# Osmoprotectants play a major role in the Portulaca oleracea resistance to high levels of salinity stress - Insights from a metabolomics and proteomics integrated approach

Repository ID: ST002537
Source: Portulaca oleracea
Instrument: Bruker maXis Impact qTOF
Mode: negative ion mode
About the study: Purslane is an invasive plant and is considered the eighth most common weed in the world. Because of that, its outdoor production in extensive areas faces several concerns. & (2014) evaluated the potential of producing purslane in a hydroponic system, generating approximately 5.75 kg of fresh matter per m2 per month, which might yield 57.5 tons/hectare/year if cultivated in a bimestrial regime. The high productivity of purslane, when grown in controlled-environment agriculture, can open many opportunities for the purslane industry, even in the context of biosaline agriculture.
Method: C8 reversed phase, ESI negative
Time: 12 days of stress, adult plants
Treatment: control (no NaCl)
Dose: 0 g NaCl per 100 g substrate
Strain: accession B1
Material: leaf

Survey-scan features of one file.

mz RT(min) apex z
132.0 0.92 5.2e3 -
179.1 0.92 2.4e3 -
341.1 0.92 1.2e3 -
88.0 0.93 1.4e3 -
333.1 0.93 1.8e4 1
439.1 0.93 8.2e2 -
259.0 0.95 6.4e3 -
431.0 0.95 1.7e3 -
79.0 0.95 3.4e4 -
194.9 0.95 1.2e4 -
292.9 0.95 1.0e4 -
390.9 0.95 5.1e3 -
357.0 0.95 3.0e3 -
97.0 0.96 4.4e4 -
176.9 0.96 3.5e3 -
488.9 0.96 2.0e3 -
455.0 0.96 1.1e3 -
215.0 0.98 1.7e3 -
337.9 0.98 1.3e3 -
187.0 0.99 6.7e3 -
355.1 1.00 1.7e3 -
291.1 1.00 1.1e3 -
99.0 1.00 1.0e3 -
231.9 1.01 3.7e3 1
397.1 1.01 3.4e3 -
277.0 1.01 2.8e3 -
295.0 1.01 2.6e3 -
195.1 1.01 2.1e3 -
276.0 1.01 7.6e2 -
89.0 1.01 1.2e5 1
185.0 1.01 3.5e3 -
217.0 1.01 6.2e2 -
87.9 1.02 5.0e3 -
307.0 1.02 8.2e2 -
307.0 1.02 1.1e3 -
396.1 1.02 8.4e2 -
187.9 1.03 2.0e3 -
85.0 1.03 1.8e3 -
322.0 1.03 1.4e3 -
165.0 1.03 1.2e3 -
103.9 1.03 9.6e2 -
209.0 1.03 2.8e4 1
191.0 1.03 3.5e3 -
245.0 1.04 8.5e3 1
161.0 1.04 1.5e3 -
269.1 1.04 1.3e3 -
179.1 1.04 6.6e3 -
89.0 1.04 6.0e3 -
113.0 1.04 7.2e2 -
231.9 1.05 1.1e3 -
119.0 1.05 9.3e2 -
101.0 1.05 6.4e2 -
149.0 1.06 9.6e2 -
223.0 1.06 1.8e3 -
517.1 1.09 6.2e2 -
457.1 1.09 5.6e2 -
129.0 1.14 1.1e3 -
105.0 1.16 9.3e2 -
267.1 1.18 6.6e2 -
253.1 1.18 1.2e3 -
283.1 1.19 3.1e3 -
565.0 1.19 2.3e3 -
431.1 1.21 9.7e3 1
341.1 1.21 6.0e4 1
387.1 1.21 1.7e4 1
683.2 1.21 2.6e3 -
313.1 1.21 2.4e3 -
439.1 1.21 1.9e3 -
484.0 1.21 1.2e3 -
113.0 1.22 7.5e2 -
515.1 1.22 1.4e3 -
173.0 1.23 2.2e3 -
149.0 1.26 1.5e3 -
387.1 1.37 3.9e3 -
439.1 1.37 6.9e2 -
321.0 1.42 8.7e2 -
275.9 1.42 5.9e2 -
289.0 1.43 1.8e3 -
319.9 1.45 1.2e3 -
87.0 1.46 1.4e3 -
133.0 1.46 1.0e5 1
115.0 1.46 3.8e4 1
89.0 1.47 3.1e3 -
275.0 1.48 9.0e2 -
111.0 1.49 1.3e3 -
192.0 1.50 7.5e2 -
129.0 1.51 5.3e2 -
191.0 1.52 8.1e3 -
173.0 1.52 2.8e3 -
281.1 1.65 9.4e2 -
175.0 1.67 7.0e3 -
549.2 1.70 1.6e3 -
503.2 1.72 1.1e3 -
101.0 1.78 1.9e3 -
145.0 1.78 2.2e3 -
297.1 1.94 7.4e2 -
97.0 2.05 7.6e2 -
306.1 2.32 3.4e3 -
97.0 2.35 6.5e2 -
112.0 2.56 2.3e3 -
383.0 2.56 1.1e3 -
407.0 2.56 6.1e2 -
85.0 2.56 4.9e3 -
97.0 2.56 7.6e2 -
191.0 2.57 1.5e5 1
173.0 2.57 5.7e3 -
437.0 2.57 1.2e3 -
421.0 2.57 9.3e2 -
101.0 2.57 8.7e2 -
111.0 2.58 5.1e4 -
405.0 2.58 4.2e3 1
131.0 2.58 1.9e3 -
87.0 2.58 9.2e3 -
129.0 2.58 5.4e3 -
147.0 2.59 9.6e2 -
436.0 2.60 4.8e3 -
405.0 2.60 4.1e3 -
203.0 2.79 3.2e3 -
297.1 2.83 9.6e2 -
97.0 3.62 5.9e2 -
166.1 3.66 2.4e3 -
97.0 4.43 7.0e2 -
113.0 4.75 7.2e2 -
513.1 5.06 1.1e3 -
113.0 5.18 6.2e2 -
645.2 5.35 1.2e3 -
645.2 5.67 8.3e2 -
113.0 5.77 7.7e2 -
301.1 5.98 1.8e3 -
113.0 6.03 7.7e2 -
503.1 6.33 1.7e3 -
315.1 6.36 1.3e3 -
293.1 6.36 1.0e3 -
353.1 6.37 7.6e2 -
401.1 6.38 7.0e2 -
331.1 6.43 1.3e3 -
329.1 6.44 8.2e2 -
371.1 6.46 8.4e2 -
209.0 6.46 8.2e2 -
153.1 6.48 1.2e3 -
353.1 6.49 1.5e3 -
293.1 6.49 1.4e3 -
383.1 6.54 1.4e3 -
351.1 6.54 3.7e3 1
113.0 6.54 9.1e2 -
315.1 6.55 9.6e4 1
653.2 6.55 1.1e3 -
631.2 6.56 9.5e3 1
361.1 6.56 1.0e3 -
399.1 6.56 5.2e2 -
313.1 6.62 6.0e2 -
209.0 6.64 1.1e3 -
209.0 6.65 2.0e3 -
371.1 6.66 1.5e3 -
113.0 6.67 6.3e2 -
409.2 6.82 2.6e3 -
341.1 6.87 4.6e3 1
179.0 6.88 1.8e3 -
203.1 6.94 2.3e3 -
409.1 7.01 1.2e3 -
345.1 7.01 1.2e3 -
341.1 7.02 1.9e3 -
299.1 7.02 1.7e3 -
355.1 7.02 1.2e3 -
285.1 7.04 1.5e3 -
447.2 7.08 2.0e3 -
113.0 7.08 8.8e2 -
355.1 7.21 1.7e3 -
209.0 7.25 1.4e3 -
355.1 7.26 2.1e3 -
191.0 7.28 9.1e2 -
439.2 7.39 7.1e2 -
341.1 7.39 2.2e3 -
447.2 7.42 1.2e3 -
437.2 7.42 7.8e2 -
415.2 7.43 6.5e3 1
401.2 7.43 2.0e3 -
353.1 7.44 7.8e2 -
385.1 7.48 8.2e2 -
325.1 7.49 1.2e3 -
387.2 7.51 7.2e2 -
355.1 7.51 7.1e2 -
191.0 7.52 7.7e2 -
349.1 7.55 2.0e3 -
416.1 7.55 1.5e3 -
399.2 7.55 1.4e3 -
697.2 7.55 7.0e2 -
207.1 7.56 1.7e4 1
304.1 7.56 4.7e3 1
348.1 7.56 1.2e4 -
350.1 7.56 8.4e2 -
351.1 7.59 6.2e2 -
434.2 7.70 6.4e2 -
355.1 7.71 1.2e4 1
193.1 7.71 2.8e3 -
433.2 7.72 2.7e3 -
423.1 7.72 9.3e2 -
387.2 7.75 5.5e3 1
431.2 7.78 3.3e3 1
355.1 7.79 1.9e3 -
341.1 7.81 1.6e3 -
385.1 7.83 1.1e3 -
501.6 7.84 1.5e3 -
502.1 7.84 9.9e2 -
121.0 7.85 1.2e3 -
165.0 7.85 1.7e3 -
431.2 7.90 2.4e3 -
664.2 7.97 1.3e3 -
415.2 7.99 4.6e3 1
351.1 8.01 3.0e3 -
420.6 8.02 6.4e2 -
307.1 8.02 1.0e3 -
433.2 8.03 3.4e3 1
431.2 8.05 9.5e2 -
387.2 8.07 2.2e3 -
361.1 8.09 9.2e2 -
391.1 8.10 1.3e3 -
373.1 8.10 8.2e2 -
494.1 8.11 2.5e3 -
694.2 8.11 1.2e3 -
493.6 8.12 4.3e3 1
508.6 8.15 2.2e3 1
509.1 8.15 1.4e3 -
415.2 8.25 1.4e3 -
591.2 8.27 1.1e3 -
380.1 8.29 6.1e2 -
856.2 8.35 7.8e2 -
431.2 8.38 2.6e3 -
377.2 8.38 8.7e2 -
365.1 8.39 2.0e3 -
485.6 8.40 8.9e2 -
1002.3 8.41 4.0e3 1
501.1 8.42 4.1e3 -
511.6 8.42 8.0e2 -
500.6 8.43 6.8e3 1
515.6 8.49 6.2e2 -
399.2 8.55 7.0e2 -
500.6 8.59 1.1e3 -
449.2 8.60 1.3e3 -
363.1 8.62 8.4e2 -
596.7 8.64 7.5e2 -
401.2 8.66 1.9e3 -
840.2 8.70 2.7e3 1
591.2 8.71 9.6e2 -
581.7 8.76 8.1e2 -
582.2 8.77 6.4e2 -
581.2 8.78 9.2e2 -
870.2 8.79 1.1e3 -
405.2 8.82 8.8e2 -
399.2 8.85 4.5e4 1
467.2 8.85 1.1e3 -
799.3 8.85 8.4e2 -
373.1 8.89 1.4e3 -
521.2 8.92 1.4e3 -
603.7 8.97 7.2e2 -
589.2 9.10 5.2e2 -
588.7 9.11 1.1e3 -
354.2 9.16 4.2e3 1
373.1 9.17 5.1e3 1
429.2 9.20 1.8e3 -
693.3 9.23 9.6e2 -
524.2 9.28 6.9e2 -
577.2 9.45 9.6e2 -
431.2 9.56 3.2e3 1
187.1 9.61 1.1e3 -
707.3 9.67 7.9e2 -
221.1 9.85 8.1e2 -
691.3 9.95 7.8e2 -
338.2 9.99 3.9e3 -
339.2 10.02 1.2e3 -
561.2 10.29 2.8e3 1
175.0 10.55 7.5e2 -
486.3 10.57 4.3e3 1
235.9 10.61 6.5e2 -
235.9 10.67 6.4e2 -
235.9 10.81 6.5e2 -
116.9 10.95 5.5e2 -
235.9 10.97 6.0e2 -
235.9 10.99 6.0e2 -
575.2 11.01 1.3e3 -
235.9 11.16 8.0e2 -
357.2 11.27 8.0e2 -
575.2 11.27 7.0e2 -
235.9 11.38 7.2e2 -
175.0 11.41 8.5e2 -
190.9 11.43 5.9e2 -
338.2 11.48 9.2e2 -
242.2 11.59 2.5e3 -
190.9 11.77 6.2e2 -
235.9 11.80 7.3e2 -
175.0 11.83 6.5e2 -
146.9 11.86 5.1e2 -
235.9 12.11 7.2e2 -
235.9 12.17 8.0e2 -
190.9 12.20 6.3e2 -
311.2 12.21 6.6e2 -
190.9 12.33 7.8e2 -
297.2 12.40 2.0e3 -
235.9 12.45 6.6e2 -
175.0 12.52 5.3e2 -
235.9 12.62 7.5e2 -
190.9 12.63 6.8e2 -
190.9 12.80 6.1e2 -
326.2 12.87 5.8e2 -
175.0 12.89 7.0e2 -
144.9 13.01 6.4e2 -
297.2 13.08 6.9e2 -
297.2 13.14 6.9e2 -
321.1 13.25 3.5e4 1
233.2 13.25 6.6e2 -
389.1 13.25 2.1e3 -
277.1 13.26 6.0e3 1
421.1 13.26 7.8e2 -
190.9 13.32 5.7e2 -
312.2 13.34 6.0e2 -
297.2 13.52 5.6e2 -
190.9 13.53 6.8e2 -
309.2 13.60 1.0e3 -
389.1 13.61 1.8e3 -
277.1 13.62 1.3e3 -
149.0 13.62 5.9e2 -
321.1 13.62 2.4e4 1
192.9 13.78 6.6e2 -
297.2 13.80 7.9e2 -
297.2 13.87 6.6e2 -
297.2 13.93 6.2e2 -
379.2 13.95 9.4e2 -
311.2 13.98 1.9e4 -
312.2 14.01 3.2e3 -
322.1 14.02 7.6e2 -
90.9 14.02 7.4e2 -
313.2 14.10 1.0e3 -
192.9 14.12 8.3e2 -
427.1 14.21 5.9e2 -
121.0 14.21 9.7e2 -
321.1 14.22 2.4e5 1
421.1 14.22 8.0e3 1
461.1 14.22 1.3e3 -
277.1 14.22 6.6e4 1
665.3 14.22 2.9e3 1
389.1 14.24 1.3e3 -
462.1 14.24 7.3e2 -
411.1 14.26 1.4e3 -
114.9 14.26 5.2e2 -
379.2 14.29 8.6e2 -
114.9 14.32 7.1e2 -
297.2 14.43 7.7e2 -
90.9 14.45 1.1e3 -
132.9 14.49 6.4e2 -
89.0 14.50 7.5e2 -
313.2 14.52 7.8e2 -
379.2 14.54 1.0e3 -
113.0 14.55 2.8e3 -
146.9 14.65 6.6e2 -
89.0 14.66 7.5e2 -
359.1 14.68 5.9e2 -
311.2 14.69 9.2e3 -
192.9 14.69 1.1e3 -
118.9 14.69 6.8e2 -
291.2 14.69 2.9e3 -
118.9 14.79 6.8e2 -
113.9 14.83 5.8e2 -
256.8 14.89 6.8e2 -
216.9 14.90 7.4e2 -
277.1 14.93 2.4e3 -
114.9 14.96 1.1e3 -
445.1 14.97 9.2e2 -
118.9 14.98 6.6e2 -
326.2 14.99 6.0e2 -
184.9 14.99 5.4e2 -
305.2 15.00 3.2e4 1
84.0 15.01 7.1e2 -
373.2 15.02 4.3e3 1
192.9 15.02 7.6e2 -
216.9 15.07 6.5e2 -
118.9 15.09 6.0e2 -
322.1 15.10 7.3e2 -
184.9 15.11 7.0e2 -
256.8 15.11 6.4e2 -
184.9 15.14 7.0e2 -
118.9 15.17 7.3e2 -
145.9 15.20 5.6e2 -
117.9 15.22 2.6e3 -
299.3 15.22 7.9e2 -
319.2 15.24 2.1e3 -
339.2 15.26 7.8e3 -
145.9 15.30 6.6e2 -
118.9 15.32 7.5e2 -
116.9 15.34 2.0e4 -
434.3 15.34 6.9e2 -
433.3 15.41 1.7e3 -
165.0 15.42 7.2e2 -
341.2 15.43 5.4e2 -
379.2 15.43 5.6e2 -
393.2 15.48 6.2e2 -
99.9 15.48 8.1e3 -
184.9 15.48 9.8e2 -
200.9 15.49 8.5e2 -
100.9 15.49 1.5e3 -
118.9 15.51 5.9e2 -
